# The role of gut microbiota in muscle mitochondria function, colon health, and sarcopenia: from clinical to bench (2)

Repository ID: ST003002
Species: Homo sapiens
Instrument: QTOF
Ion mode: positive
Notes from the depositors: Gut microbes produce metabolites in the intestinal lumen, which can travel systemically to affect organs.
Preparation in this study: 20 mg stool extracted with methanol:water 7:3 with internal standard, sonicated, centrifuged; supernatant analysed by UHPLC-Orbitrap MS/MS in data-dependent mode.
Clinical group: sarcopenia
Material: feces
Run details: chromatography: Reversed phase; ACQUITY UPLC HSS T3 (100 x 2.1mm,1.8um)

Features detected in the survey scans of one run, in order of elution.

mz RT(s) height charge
351.104 68 5.4e2 -
255.134 68 5.2e2 -
260.197 68 4.7e2 -
285.146 68 4.6e2 -
242.106 68 4.5e2 -
267.135 68 4.3e2 -
327.163 68 4.1e2 -
289.139 68 3.1e2 -
274.068 68 1.9e3 -
200.102 68 1.9e3 -
258.181 68 1.2e3 -
130.050 68 1.2e3 -
212.053 68 1.1e3 -
84.045 68 1.1e3 -
335.131 68 9.9e2 -
423.146 68 8.9e2 -
144.066 68 7.6e2 -
110.035 68 5.9e2 -
224.092 68 4.4e2 -
253.118 68 4.3e2 -
194.083 68 4.2e2 -
348.175 68 4.1e2 -
257.150 68 3.6e2 -
347.156 68 2.8e2 -
163.061 69 1.2e3 -
138.053 69 7.7e2 -
276.108 69 6.5e2 -
251.008 69 4.4e2 -
294.118 69 4.0e2 -
215.102 69 3.9e2 -
332.073 69 3.3e2 -
162.013 69 3.2e2 -
186.123 69 1.8e3 -
316.100 69 7.2e2 -
148.060 69 7.2e2 -
203.090 69 5.7e2 -
192.104 69 4.5e2 -
261.094 69 4.5e2 -
237.086 69 3.7e2 -
77.039 70 7.0e2 -
197.092 70 6.4e2 -
337.146 70 6.2e2 -
410.166 70 4.9e2 -
202.117 70 4.9e2 -
143.019 70 4.4e2 -
269.112 70 4.1e2 -
126.021 70 3.3e2 -
261.144 70 1.1e3 -
203.175 70 5.3e2 -
124.056 70 4.6e2 -
188.073 70 3.0e2 -
173.079 71 1.4e3 -
252.051 71 4.8e2 -
140.071 71 3.9e2 -
308.122 71 3.9e2 -
324.095 71 3.6e2 -
323.048 71 3.5e2 -
74.060 71 3.0e2 -
181.132 71 2.4e2 -
305.055 72 1.5e3 -
301.143 72 1.4e3 -
176.066 72 1.0e3 -
233.044 72 9.4e2 -
266.186 72 9.0e2 -
308.084 72 9.0e2 -
129.138 72 8.7e2 -
286.139 72 8.4e2 -
214.093 72 7.9e2 -
379.156 72 7.7e2 -
188.092 72 4.6e2 -
376.128 72 4.4e2 -
192.040 72 3.7e2 -
211.076 72 3.3e2 -
163.009 72 2.5e2 -
248.062 72 7.2e2 -
198.160 72 6.8e2 -
246.042 72 6.7e2 -
226.115 72 6.0e2 -
198.075 72 5.5e2 -
98.060 72 5.3e2 -
151.043 72 3.2e2 -
330.062 72 2.6e2 -
292.101 73 1.2e3 -
241.119 73 5.8e2 -
151.123 73 5.8e2 -
103.123 73 4.8e2 -
259.128 73 4.5e2 -
160.099 73 2.8e2 -
157.133 73 5.1e2 -
275.159 73 4.4e2 -
128.070 73 3.4e2 -
127.123 73 2.5e2 -
256.166 74 5.5e2 -
112.112 74 4.9e2 -
239.021 74 1.5e3 -
235.991 74 1.1e3 -
163.123 74 6.6e2 -
221.027 74 6.3e2 -
113.994 74 6.1e2 -
186.054 74 4.7e2 -
